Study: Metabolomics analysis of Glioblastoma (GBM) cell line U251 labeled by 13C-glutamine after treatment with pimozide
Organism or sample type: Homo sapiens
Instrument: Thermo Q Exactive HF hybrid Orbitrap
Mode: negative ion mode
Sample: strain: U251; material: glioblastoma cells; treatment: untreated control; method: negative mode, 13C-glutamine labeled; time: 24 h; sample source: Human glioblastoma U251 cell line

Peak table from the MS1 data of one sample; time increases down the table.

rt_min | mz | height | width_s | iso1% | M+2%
7.28 | 395.192 | 4.2e5 | 4 | - | -
7.28 | 469.228 | 2.4e5 | 3 | - | -
7.28 | 339.009 | 2.5e5 | 3 | - | -
7.28 | 333.992 | 1.6e5 | 3 | - | -
7.28 | 448.023 | 1.6e5 | 3 | - | -
7.29 | 407.192 | 4.1e5 | 4 | - | -
7.29 | 391.197 | 2.9e5 | 4 | - | -
7.29 | 465.233 | 2.4e5 | 2 | - | -
7.29 | 317.951 | 2.2e5 | 6 | - | -
7.29 | 481.229 | 2.1e5 | 3 | 25 | -
7.29 | 99.045 | 2.0e5 | 3 | - | -
7.29 | 399.954 | 2.0e5 | 6 | - | -
7.29 | 113.061 | 1.9e5 | 3 | - | -
7.29 | 419.192 | 1.8e5 | 2 | - | -
7.30 | 379.197 | 3.5e5 | 4 | - | -
7.30 | 453.233 | 2.9e5 | 4 | - | -
7.30 | 413.970 | 2.2e5 | 5 | - | -
7.31 | 576.972 | 1.7e5 | 5 | - | -
7.31 | 360.953 | 4.5e5 | 8 | - | -
7.31 | 215.010 | 2.6e5 | 602 | - | -
7.31 | 494.969 | 5.8e5 | 6 | - | -
7.31 | 414.924 | 5.0e5 | 7 | - | -
7.31 | 562.957 | 4.1e5 | 5 | - | -
7.31 | 452.922 | 3.6e5 | 6 | - | -
7.31 | 440.997 | 1.8e5 | 5 | - | -
7.31 | 630.944 | 1.7e5 | 5 | - | -
7.32 | 548.940 | 4.4e5 | 5 | - | -
7.32 | 508.984 | 1.9e5 | 6 | - | -
7.32 | 482.912 | 2.9e5 | 7 | - | -
7.32 | 616.929 | 1.7e5 | 5 | - | -
7.32 | 400.909 | 2.8e5 | 7 | - | -
7.33 | 534.925 | 3.3e5 | 6 | - | -
7.34 | 510.943 | 1.6e5 | 6 | - | -
7.35 | 730.089 | 3.1e5 | 4 | 31 | -
7.35 | 292.965 | 2.7e5 | 13 | - | -
7.35 | 214.048 | 1.6e6 | 3 | 7 | -
7.35 | 564.915 | 1.7e5 | 6 | - | -
7.35 | 171.006 | 1.0e6 | 3 | - | -
7.35 | 662.101 | 6.4e5 | 4 | 28 | 5
7.35 | 282.035 | 5.9e5 | 3 | 5 | -
7.35 | 428.940 | 3.6e5 | 8 | - | -
7.35 | 496.927 | 2.9e5 | 7 | - | -
7.35 | 350.023 | 2.1e5 | 3 | - | -
7.35 | 442.956 | 1.7e5 | 6 | - | -
7.35 | 238.993 | 3.9e5 | 3 | - | -
7.35 | 306.981 | 1.8e5 | 3 | - | -
7.36 | 130.958 | 2.7e5 | 27 | - | -
7.38 | 500.000 | 1.7e5 | 2 | - | -
7.39 | 302.051 | 1.2e6 | 2 | 12 | -
7.39 | 410.031 | 1.0e6 | 2 | 13 | -
7.39 | 432.013 | 5.3e5 | 3 | 13 | -
7.39 | 364.023 | 3.3e5 | 2 | - | -
7.39 | 424.047 | 1.8e5 | 2 | - | -
7.39 | 521.983 | 1.7e5 | 3 | - | -
7.39 | 358.018 | 2.4e5 | 2 | 14 | -
7.39 | 296.999 | 2.6e5 | 3 | - | -
7.40 | 229.012 | 6.5e5 | 3 | 5 | -
7.42 | 305.961 | 2.6e5 | 3 | - | -
7.42 | 361.987 | 2.2e5 | 3 | - | -
7.42 | 364.040 | 2.6e5 | 5 | - | -
7.42 | 386.023 | 2.3e5 | 5 | - | -
7.42 | 242.080 | 2.8e5 | 5 | - | -
7.42 | 287.049 | 2.0e5 | 2 | - | -
7.42 | 158.026 | 1.7e5 | 3 | - | -
7.42 | 115.003 | 1.9e5 | 3 | - | -
7.43 | 88.040 | 6.2e5 | 4 | 11 | 13
7.43 | 237.973 | 4.8e5 | 3 | - | -
7.43 | 371.990 | 2.6e5 | 4 | - | -
7.43 | 225.009 | 2.9e5 | 3 | - | -
7.43 | 236.014 | 2.7e5 | 3 | - | -
7.43 | 291.063 | 2.5e5 | 2 | - | -
7.43 | 309.974 | 1.5e5 | 3 | - | -
7.43 | 168.043 | 1.3e6 | 5 | - | -
7.43 | 289.987 | 1.0e6 | 4 | 9 | 11
7.43 | 294.000 | 5.9e5 | 3 | - | -
7.43 | 214.033 | 4.7e5 | 4 | 13 | 13
7.43 | 224.006 | 3.7e5 | 3 | - | -
7.43 | 304.002 | 3.6e5 | 4 | - | -
7.43 | 296.051 | 2.9e5 | 5 | - | -
7.43 | 203.028 | 2.9e5 | 3 | - | -
7.43 | 218.047 | 2.8e5 | 3 | - | -
7.43 | 154.012 | 2.8e5 | 3 | - | -
7.43 | 241.987 | 2.4e5 | 3 | - | -
7.43 | 308.016 | 2.2e5 | 4 | - | -
7.43 | 313.045 | 1.8e5 | 2 | - | -
7.43 | 240.028 | 1.6e5 | 4 | - | -
7.43 | 376.003 | 1.6e5 | 4 | - | -
7.44 | 91.050 | 5.4e5 | 3 | - | -
7.44 | 357.974 | 3.5e5 | 4 | - | -
7.46 | 168.991 | 2.0e5 | 3 | - | -
7.50 | 275.088 | 1.6e5 | 3 | - | -
7.51 | 382.001 | 3.6e5 | 4 | - | -
7.51 | 383.959 | 3.5e5 | 4 | - | -
7.51 | 435.972 | 3.0e5 | 4 | 7 | -
7.51 | 321.980 | 1.8e5 | 3 | - | -
7.51 | 449.988 | 1.8e5 | 4 | - | -
7.51 | 233.015 | 4.5e5 | 3 | - | -
7.52 | 192.018 | 1.2e6 | 3 | - | -
7.52 | 421.064 | 7.7e5 | 2 | 11 | -
7.52 | 278.015 | 6.1e5 | 3 | 4 | -
7.52 | 389.967 | 1.8e5 | 4 | - | -
7.52 | 367.985 | 1.1e6 | 4 | 7 | 2
7.52 | 247.984 | 9.3e5 | 4 | - | -
7.52 | 315.972 | 7.0e5 | 4 | - | -
7.52 | 443.046 | 6.3e5 | 2 | 12 | -
7.52 | 314.013 | 4.2e5 | 4 | 6 | -
7.52 | 465.028 | 3.2e5 | 3 | 7 | -
7.52 | 487.009 | 1.8e5 | 2 | - | -
7.52 | 210.950 | 1.6e5 | 4 | - | -
7.52 | 120.981 | 3.6e5 | 3 | - | -
7.53 | 253.992 | 1.8e5 | 3 | - | -
7.53 | 333.155 | 1.7e5 | 18 | - | -
7.53 | 379.197 | 1.5e5 | 20 | - | -
7.54 | 134.047 | 4.5e5 | 29 | - | -
7.55 | 229.012 | 4.7e5 | 3 | 4 | -
7.60 | 382.550 | 2.0e5 | 3 | 28 | -
7.61 | 98.972 | 2.0e5 | 16 | - | -
7.63 | 259.022 | 5.9e5 | 4 | 8 | -
7.64 | 188.972 | 1.5e5 | 24 | - | -
7.64 | 188.957 | 2.7e5 | 3 | - | -
7.64 | 607.077 | 1.2e6 | 3 | 35 | -
7.64 | 333.059 | 7.7e5 | 3 | 10 | -
7.64 | 166.975 | 7.4e5 | 3 | 4 | -
7.64 | 644.030 | 2.2e5 | 3 | - | -
7.65 | 696.044 | 3.8e5 | 4 | 23 | -
7.65 | 147.012 | 1.3e6 | 14 | 2 | -
7.65 | 193.017 | 2.3e5 | 21 | - | -
7.65 | 207.049 | 1.6e5 | 6 | - | -
7.66 | 131.046 | 3.7e5 | 5 | 4 | -
7.66 | 174.955 | 2.3e5 | 16 | - | -
7.66 | 199.033 | 1.7e5 | 3 | - | -
7.67 | 214.999 | 1.9e5 | 10 | - | -
7.68 | 101.024 | 1.9e5 | 30 | - | -
7.70 | 87.009 | 2.1e5 | 23 | - | -
7.70 | 103.015 | 1.7e5 | 20 | - | -
7.70 | 297.107 | 6.7e5 | 2 | 12 | -
7.70 | 173.957 | 1.9e5 | 10 | - | -
7.70 | 142.982 | 1.9e5 | 9 | - | -
7.71 | 189.039 | 3.1e5 | 6 | - | -
7.71 | 167.018 | 3.9e5 | 5 | - | -
7.71 | 169.014 | 3.0e5 | 6 | - | -
7.71 | 322.913 | 2.9e5 | 2 | - | -
7.71 | 145.051 | 2.1e5 | 3 | - | -
7.71 | 209.045 | 2.1e5 | 7 | - | -
7.71 | 254.926 | 1.0e6 | 2 | - | -
7.71 | 208.934 | 9.4e5 | 1 | - | -
7.71 | 131.035 | 8.5e5 | 1 | - | -
7.71 | 203.067 | 5.0e5 | 4 | - | -
7.71 | 194.906 | 5.0e5 | 1 | - | -
7.71 | 116.928 | 4.6e5 | 1 | - | -
7.71 | 210.931 | 3.9e5 | 1 | - | -
7.71 | 117.019 | 3.7e5 | 1 | - | -
7.71 | 270.900 | 3.0e5 | 2 | - | -
7.71 | 268.942 | 2.2e5 | 2 | - | -
7.71 | 226.986 | 2.0e5 | 1 | - | -
7.71 | 286.911 | 1.6e5 | 1 | - | -
7.72 | 189.052 | 1.1e6 | 4 | 6 | -
7.72 | 147.030 | 4.4e5 | 1 | - | -
7.72 | 121.030 | 2.3e5 | 1 | - | -
7.72 | 395.083 | 1.9e5 | 2 | - | -
7.72 | 247.057 | 9.1e5 | 2 | 8 | -
7.72 | 136.024 | 5.5e5 | 1 | - | -
7.72 | 115.004 | 2.7e5 | 1 | - | -
7.72 | 248.918 | 2.4e5 | 8 | - | -
7.72 | 129.019 | 2.1e5 | 2 | - | -
7.72 | 229.046 | 1.9e5 | 2 | - | -
7.72 | 138.985 | 1.5e6 | 2 | 2 | -
7.72 | 246.960 | 8.6e5 | 8 | - | -
7.72 | 154.928 | 3.0e5 | 7 | - | -
7.72 | 94.995 | 3.0e5 | 2 | - | -
7.72 | 197.038 | 2.0e5 | 1 | - | -
7.72 | 115.022 | 1.9e5 | 1 | - | -
7.72 | 186.939 | 1.8e5 | 3 | - | -
7.72 | 366.918 | 1.7e5 | 2 | - | -
7.73 | 352.903 | 4.4e5 | 7 | - | -
7.73 | 306.897 | 3.4e5 | 6 | - | -
7.73 | 478.828 | 2.0e5 | 2 | - | -
7.73 | 196.976 | 1.9e5 | 1 | - | -
7.73 | 114.019 | 1.9e5 | 1 | - | -
7.73 | 368.877 | 1.7e5 | 2 | - | -
7.73 | 300.932 | 1.7e5 | 2 | - | -
7.73 | 426.856 | 1.7e5 | 2 | - | -
7.73 | 88.988 | 1.5e5 | 1 | - | -
7.73 | 448.004 | 2.5e5 | 7 | - | -
7.73 | 166.975 | 1.6e6 | 4 | - | -
7.73 | 373.101 | 7.1e5 | 3 | 15 | -
7.73 | 298.931 | 5.8e5 | 5 | - | -
7.73 | 300.889 | 5.5e5 | 6 | - | -
7.73 | 404.875 | 4.9e5 | 5 | - | -
7.73 | 289.033 | 4.5e5 | 3 | - | -
7.73 | 264.952 | 3.9e5 | 3 | - | -
7.73 | 358.869 | 2.9e5 | 5 | - | -
7.73 | 420.848 | 2.0e5 | 2 | - | -
7.73 | 513.096 | 1.8e5 | 2 | - | -
7.74 | 180.931 | 1.2e6 | 7 | - | -
7.74 | 276.895 | 2.6e5 | 3 | - | -
7.74 | 238.910 | 2.4e5 | 6 | - | -
7.74 | 97.974 | 2.4e5 | 4 | - | -
7.74 | 60.016 | 2.0e5 | 28 | - | -
7.74 | 330.879 | 1.1e6 | 3 | - | -
7.74 | 456.846 | 8.4e5 | 3 | - | -
7.74 | 252.924 | 6.8e5 | 5 | - | -
7.74 | 554.823 | 5.2e5 | 3 | - | -
7.74 | 450.837 | 5.0e5 | 3 | - | -
7.74 | 218.933 | 3.1e5 | 3 | - | -
7.74 | 576.805 | 2.8e5 | 3 | - | -
7.74 | 294.927 | 2.5e5 | 3 | - | -
7.74 | 275.089 | 2.0e5 | 2 | - | -
7.74 | 146.946 | 1.9e5 | 5 | - | -
7.74 | 158.925 | 1.2e6 | 3 | - | -
7.74 | 532.840 | 1.0e6 | 2 | - | -
7.74 | 334.879 | 7.6e5 | 3 | - | -
7.74 | 352.862 | 7.5e5 | 4 | - | -
7.74 | 236.902 | 5.7e5 | 3 | - | -
7.74 | 266.905 | 3.9e5 | 5 | - | -
7.74 | 296.894 | 3.5e5 | 3 | - | -
7.74 | 630.818 | 2.9e5 | 2 | - | -
7.74 | 545.980 | 2.7e5 | 4 | - | -
7.74 | 306.944 | 2.4e5 | 4 | - | -
7.74 | 318.876 | 1.9e5 | 3 | - | -
7.74 | 356.861 | 1.8e5 | 1 | - | -
7.74 | 570.796 | 1.7e5 | 3 | - | -
7.74 | 414.886 | 1.6e5 | 2 | - | -
7.75 | 390.900 | 5.0e5 | 2 | - | -
7.75 | 226.977 | 3.0e5 | 5 | - | -
7.75 | 166.962 | 2.1e5 | 6 | - | -
7.75 | 652.800 | 2.0e5 | 2 | - | -
7.75 | 394.847 | 1.8e5 | 2 | - | -
7.75 | 510.858 | 6.3e5 | 2 | - | -
7.75 | 428.856 | 5.9e5 | 3 | - | -
7.75 | 523.999 | 5.0e5 | 3 | - | -
7.75 | 472.820 | 3.2e5 | 4 | - | -
7.75 | 175.947 | 2.1e5 | 4 | - | -
7.75 | 98.974 | 1.4e6 | 4 | - | -
7.75 | 548.814 | 2.3e5 | 3 | - | -
7.76 | 234.913 | 3.5e5 | 5 | - | -
7.76 | 316.909 | 2.8e5 | 4 | - | -
7.76 | 214.892 | 2.1e5 | 4 | - | -
7.76 | 422.087 | 3.9e5 | 4 | 15 | -
7.76 | 178.884 | 2.0e5 | 5 | - | -
7.76 | 132.946 | 3.3e5 | 6 | - | -
7.76 | 154.975 | 2.0e5 | 2 | - | -
7.77 | 282.962 | 1.0e6 | 3 | - | -
7.77 | 196.895 | 1.3e6 | 5 | - | -
7.77 | 613.140 | 4.8e5 | 3 | 27 | -
7.77 | 356.999 | 1.8e5 | 3 | - | -
7.77 | 587.030 | 5.1e5 | 3 | 18 | -
7.77 | 685.008 | 1.7e5 | 3 | - | -
7.78 | 286.945 | 1.9e5 | 5 | - | -
7.79 | 259.022 | 4.7e5 | 11 | - | -
7.79 | 272.000 | 2.5e5 | 8 | - | -
7.79 | 322.045 | 2.0e5 | 4 | - | -
7.79 | 115.022 | 2.5e5 | 3 | - | -
7.79 | 173.009 | 1.8e5 | 3 | - | -
7.79 | 88.988 | 1.6e5 | 2 | - | -
7.80 | 111.009 | 6.9e5 | 3 | 13 | -
7.80 | 114.019 | 2.2e5 | 3 | - | -
7.80 | 424.977 | 2.0e5 | 4 | - | -
7.81 | 261.072 | 6.6e5 | 1 | 11 | -
7.81 | 136.024 | 5.3e5 | 2 | - | -
7.81 | 115.004 | 2.9e5 | 2 | - | -
7.81 | 129.019 | 2.6e5 | 4 | - | -
7.81 | 119.017 | 1.5e5 | 2 | - | -
7.81 | 165.019 | 7.7e5 | 2 | 10 | -
7.81 | 134.865 | 5.4e5 | 4 | - | -
7.81 | 147.030 | 5.3e5 | 2 | - | -
7.81 | 101.024 | 1.7e5 | 307 | - | -
7.81 | 116.929 | 5.3e5 | 2 | - | -
7.81 | 226.986 | 3.8e5 | 1 | - | -
7.81 | 130.958 | 2.9e5 | 26 | - | -
7.81 | 121.030 | 2.8e5 | 3 | - | -
7.81 | 261.109 | 1.6e5 | 3 | - | -
7.81 | 132.868 | 5.4e5 | 4 | - | -
7.81 | 161.046 | 1.7e5 | 2 | - | -
7.82 | 210.931 | 7.4e5 | 1 | - | -
7.82 | 131.035 | 5.9e5 | 1 | 4 | -
7.82 | 117.019 | 4.8e5 | 1 | - | -
7.82 | 286.911 | 2.9e5 | 1 | 16 | 43
7.82 | 270.900 | 2.5e5 | 5 | - | -
7.82 | 209.934 | 1.8e5 | 1 | - | -
7.82 | 319.043 | 4.3e5 | 4 | - | -
7.82 | 322.913 | 1.7e5 | 5 | - | -
7.82 | 342.088 | 2.2e5 | 4 | 18 | -
7.84 | 173.957 | 2.2e5 | 40 | - | -
7.86 | 180.973 | 7.4e5 | 19 | 4 | -
7.86 | 218.963 | 6.4e5 | 43 | - | -
7.86 | 274.955 | 1.6e5 | 5 | - | -
7.86 | 206.967 | 6.8e5 | 6 | - | -
7.86 | 248.960 | 3.7e5 | 12 | - | -
7.87 | 154.947 | 3.6e5 | 44 | - | -
7.87 | 330.963 | 1.6e5 | 12 | - | -
7.87 | 243.042 | 5.0e5 | 3 | - | -
7.87 | 291.943 | 3.1e5 | 5 | - | -
7.88 | 305.959 | 2.8e5 | 5 | - | -
7.88 | 338.066 | 1.6e5 | 4 | - | -
7.89 | 349.054 | 1.6e5 | 4 | - | -
7.89 | 194.989 | 6.4e5 | 29 | - | -
7.89 | 262.976 | 4.2e5 | 15 | - | -
7.89 | 102.957 | 2.6e5 | 37 | - | -
7.89 | 209.004 | 2.2e5 | 37 | - | -
7.89 | 276.991 | 2.2e5 | 11 | - | -
7.94 | 425.080 | 1.1e6 | 3 | 19 | -
7.94 | 430.097 | 3.3e5 | 3 | 13 | 11
7.94 | 447.062 | 2.9e5 | 3 | 18 | 12
7.96 | 158.040 | 2.2e5 | 5 | - | -
7.96 | 156.043 | 7.0e5 | 5 | - | -
7.96 | 180.088 | 3.5e5 | 4 | 8 | -
7.97 | 290.106 | 2.2e5 | 3 | - | -
7.97 | 103.015 | 1.8e5 | 44 | - | -
7.98 | 250.075 | 6.4e5 | 4 | 13 | -
7.98 | 145.051 | 3.6e5 | 9 | 8 | -
7.98 | 191.067 | 4.0e5 | 5 | - | -
7.98 | 207.049 | 3.8e5 | 7 | - | -
8.00 | 195.013 | 3.4e5 | 7 | 5 | -
8.00 | 305.068 | 3.3e5 | 3 | 25 | -
8.00 | 307.577 | 1.8e5 | 3 | 23 | -
8.00 | 133.014 | 1.8e5 | 3 | - | -
8.00 | 296.999 | 1.3e6 | 5 | - | -
8.00 | 633.127 | 8.5e5 | 4 | 28 | 14
8.00 | 638.144 | 5.2e5 | 4 | 20 | 13
8.00 | 131.035 | 2.6e5 | 4 | - | -
8.00 | 655.109 | 2.3e5 | 4 | 32 | -
8.00 | 302.966 | 2.2e5 | 3 | 18 | 45
8.00 | 364.986 | 2.1e5 | 5 | - | -
8.00 | 226.985 | 6.2e5 | 6 | 12 | -
8.00 | 621.179 | 2.9e5 | 4 | - | -
8.00 | 312.973 | 2.0e5 | 4 | - | -
8.00 | 100.934 | 1.6e5 | 22 | - | -
8.01 | 150.007 | 1.7e5 | 8 | - | -
8.01 | 167.018 | 1.5e6 | 7 | 4 | -
8.01 | 224.989 | 3.8e5 | 4 | 12 | -
8.01 | 267.016 | 1.8e5 | 4 | 18 | -
8.07 | 208.934 | 9.7e5 | 3 | - | -
8.07 | 228.980 | 1.6e5 | 7 | - | -
8.07 | 210.931 | 4.6e5 | 3 | - | -
8.07 | 216.909 | 4.3e5 | 2 | - | -
8.07 | 178.963 | 2.7e5 | 4 | - | -
8.07 | 286.912 | 2.6e5 | 2 | - | -
8.07 | 97.959 | 2.3e5 | 4 | - | -
8.07 | 164.948 | 1.4e6 | 4 | - | -
8.07 | 194.927 | 3.9e5 | 2 | - | -
8.07 | 254.915 | 1.8e5 | 4 | - | -
8.07 | 186.929 | 7.5e5 | 4 | - | -
8.15 | 579.027 | 1.3e6 | 3 | - | -
8.16 | 601.009 | 2.5e5 | 3 | - | -
8.16 | 580.030 | 2.3e5 | 3 | - | -
8.16 | 300.001 | 4.3e5 | 4 | - | -
8.20 | 442.017 | 5.8e5 | 5 | 13 | 4
8.22 | 86.008 | 1.6e5 | 12 | - | -
8.22 | 402.011 | 5.5e5 | 5 | - | -
8.26 | 308.978 | 4.9e5 | 4 | - | -
8.40 | 360.971 | 8.6e5 | 5 | 8 | 3
8.42 | 368.999 | 4.3e5 | 4 | 9 | -
8.43 | 132.868 | 4.6e5 | 30 | - | -
8.44 | 134.865 | 4.9e5 | 30 | - | -
8.47 | 136.863 | 1.8e5 | 29 | - | -
8.48 | 527.969 | 3.3e5 | 39 | - | -
8.48 | 176.936 | 1.7e5 | 14 | - | -
8.58 | 319.063 | 1.5e5 | 3 | 24 | -
8.58 | 213.086 | 6.4e5 | 4 | - | -
8.59 | 87.009 | 2.7e5 | 315 | - | -
8.61 | 264.951 | 3.9e5 | 4 | 3 | -
8.64 | 482.961 | 9.0e5 | 37 | - | -
8.66 | 236.065 | 1.5e5 | 5 | - | -
8.68 | 309.131 | 3.4e5 | 3 | 15 | -
8.68 | 93.046 | 1.9e5 | 5 | - | -
8.68 | 222.049 | 7.4e5 | 5 | 7 | -
8.68 | 155.059 | 2.2e5 | 4 | - | -
8.68 | 331.114 | 1.7e5 | 3 | - | -
8.68 | 137.036 | 1.7e5 | 7 | - | -
8.69 | 328.027 | 5.5e5 | 5 | 16 | 17
8.71 | 131.083 | 9.3e5 | 5 | 6 | -
8.71 | 241.092 | 7.6e5 | 4 | 9 | -
8.74 | 388.944 | 1.7e5 | 5 | - | -
8.79 | 485.198 | 3.0e5 | 4 | - | -
8.79 | 323.146 | 1.5e5 | 4 | - | -
8.90 | 302.066 | 1.2e6 | 18 | 11 | 31
9.05 | 132.868 | 5.2e5 | 33 | - | -
9.06 | 136.863 | 2.0e5 | 33 | - | -
9.07 | 134.865 | 5.3e5 | 33 | - | -
9.11 | 286.912 | 6.2e5 | 20 | - | -
9.12 | 210.931 | 1.2e6 | 35 | - | -
9.12 | 209.934 | 2.3e5 | 31 | - | -
9.13 | 567.916 | 3.2e5 | 3 | 20 | 10
9.13 | 326.940 | 1.5e5 | 2 | 22 | -
9.13 | 618.921 | 2.1e5 | 2 | 16 | -
9.13 | 260.965 | 1.8e5 | 1 | - | -
9.13 | 165.019 | 6.4e5 | 2 | 9 | -
9.13 | 224.989 | 5.7e5 | 47 | - | -
9.13 | 191.020 | 4.3e5 | 1 | 7 | 10
9.13 | 133.014 | 3.8e5 | 2 | 3 | 9
9.13 | 227.985 | 2.8e5 | 5 | - | -
9.13 | 299.022 | 2.7e5 | 2 | 17 | 18
9.13 | 477.565 | 2.7e5 | 1 | 37 | -
9.13 | 267.016 | 2.6e5 | 5 | 16 | -
9.13 | 306.076 | 2.3e5 | 1 | 13 | -
9.13 | 137.028 | 2.0e5 | 1 | - | -
9.13 | 244.996 | 1.8e5 | 2 | - | -
9.13 | 356.993 | 1.8e5 | 1 | 25 | 32
9.13 | 195.033 | 1.6e5 | 1 | 24 | -
